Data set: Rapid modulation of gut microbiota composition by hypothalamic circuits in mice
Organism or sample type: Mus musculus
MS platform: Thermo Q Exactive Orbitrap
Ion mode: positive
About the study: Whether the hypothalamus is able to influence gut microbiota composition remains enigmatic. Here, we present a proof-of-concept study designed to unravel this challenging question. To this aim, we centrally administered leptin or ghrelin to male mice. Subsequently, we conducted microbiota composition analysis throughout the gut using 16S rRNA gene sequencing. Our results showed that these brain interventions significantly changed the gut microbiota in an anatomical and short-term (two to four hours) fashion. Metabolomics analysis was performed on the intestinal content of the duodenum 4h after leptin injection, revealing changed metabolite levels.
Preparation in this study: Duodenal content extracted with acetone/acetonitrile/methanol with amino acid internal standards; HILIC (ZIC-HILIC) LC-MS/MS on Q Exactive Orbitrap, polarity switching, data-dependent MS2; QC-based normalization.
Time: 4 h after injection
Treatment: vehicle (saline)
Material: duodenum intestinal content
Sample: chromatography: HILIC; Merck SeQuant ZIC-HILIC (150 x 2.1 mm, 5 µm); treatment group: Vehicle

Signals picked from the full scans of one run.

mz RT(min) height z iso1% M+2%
306.2787 7.58 1.3e5 - - -
141.1022 7.58 1.2e5 - - -
145.1052 7.58 1.2e5 - - -
332.2170 7.58 1.0e5 - - -
522.3909 7.58 9.8e4 - - -
115.0865 7.58 8.4e4 - - -
184.9854 7.58 8.1e4 - - -
199.1804 7.58 7.7e4 - - -
128.0705 7.58 5.3e4 - - -
96.0443 7.58 4.7e4 - - -
88.0756 7.64 1.4e6 1 6 -
500.3033 7.64 9.5e5 - - -
517.3298 7.64 4.3e5 - - -
70.0652 7.64 4.3e5 - - -
72.0807 7.64 3.5e5 - - -
659.4117 7.64 3.3e5 - - -
532.2932 7.64 2.8e5 - - -
614.3301 7.64 1.9e5 - - -
359.2281 7.64 1.8e5 - - -
103.9551 7.64 1.2e5 - - -
230.1518 7.64 1.1e5 - - -
168.0653 7.64 8.4e4 - - -
80.0368 7.64 6.6e4 - - -
180.9896 7.64 4.9e4 - - -
136.1120 7.64 4.2e4 - - -
318.1806 7.69 1.3e6 - - -
142.0262 7.69 6.1e5 - - -
304.2113 7.69 3.0e5 - - -
304.1021 7.69 1.1e5 - - -
131.5334 7.69 1.0e5 - - -
62.0602 7.69 9.2e4 - - -
130.5332 7.69 8.8e4 - - -
178.1225 7.69 5.7e4 - - -
109.0716 7.69 5.6e4 - - -
508.3392 7.74 1.6e6 - - -
413.2751 7.74 1.3e6 1 24 -
376.2224 7.74 7.7e5 1 20 -
101.0596 7.74 4.7e5 - - -
348.1945 7.74 4.1e5 - - -
768.5525 7.74 3.8e5 1 51 -
204.1228 7.74 3.7e5 - - -
171.1491 7.74 2.8e5 - - -
66.0340 7.74 2.8e5 - - -
445.2472 7.74 2.1e5 - - -
60.0808 7.74 1.8e5 - - -
96.0807 7.74 1.7e5 - - -
532.3134 7.74 1.4e5 - - -
342.2492 7.74 1.2e5 - - -
111.0201 7.74 1.2e5 - - -
151.0964 7.74 1.1e5 - - -
127.0865 7.74 1.0e5 - - -
181.9881 7.74 8.0e4 - - -
125.0709 7.74 7.6e4 - - -
83.0712 7.74 6.9e4 - - -
83.0725 7.74 6.5e4 - - -
132.0654 7.74 5.8e4 - - -
119.0895 7.74 5.4e4 - - -
160.1386 7.80 1.7e6 - - -
188.1278 7.80 6.6e5 - - -
371.3262 7.80 6.0e5 - - -
297.1262 7.80 5.8e5 - - -
160.1886 7.80 5.8e5 - - -
160.1439 7.80 4.9e5 - - -
373.2441 7.80 3.4e5 - - -
128.0818 7.80 2.7e5 - - -
459.3171 7.80 2.4e5 - - -
160.1206 7.80 2.4e5 - - -
222.0971 7.80 2.3e5 - - -
447.2617 7.80 2.2e5 - - -
217.1545 7.80 1.8e5 - - -
421.2437 7.80 1.7e5 - - -
195.1227 7.80 1.6e5 - - -
81.0251 7.80 6.7e4 - - -
152.0647 7.80 5.3e4 - - -
113.0708 7.80 5.0e4 - - -
493.2804 7.85 1.2e6 1 30 -
110.0200 7.85 9.3e5 - - -
82.0481 7.85 8.5e5 1 12 -
395.2899 7.85 6.2e5 - - -
449.2752 7.85 5.6e5 - - -
267.1334 7.85 4.5e5 - - -
274.1757 7.85 3.7e5 - - -
459.2627 7.85 3.1e5 - - -
394.1795 7.85 3.1e5 - - -
381.3106 7.85 2.4e5 - - -
360.1945 7.85 2.3e5 - - -
102.1277 7.85 1.4e5 - - -
150.0583 7.85 1.1e5 - - -
313.0112 7.85 1.1e5 - - -
282.2789 7.85 1.0e5 - - -
106.0525 7.85 9.0e4 - - -
179.0636 7.85 8.7e4 - - -
89.5064 7.85 7.9e4 - - -
92.0368 7.85 7.3e4 - - -
125.1073 7.85 4.9e4 - - -
72.0808 7.91 1.3e6 - - -
379.2950 7.91 1.2e6 - - -
316.1751 7.91 7.1e5 - - -
206.0446 7.91 5.7e5 - - -
268.1036 7.91 4.9e5 - - -
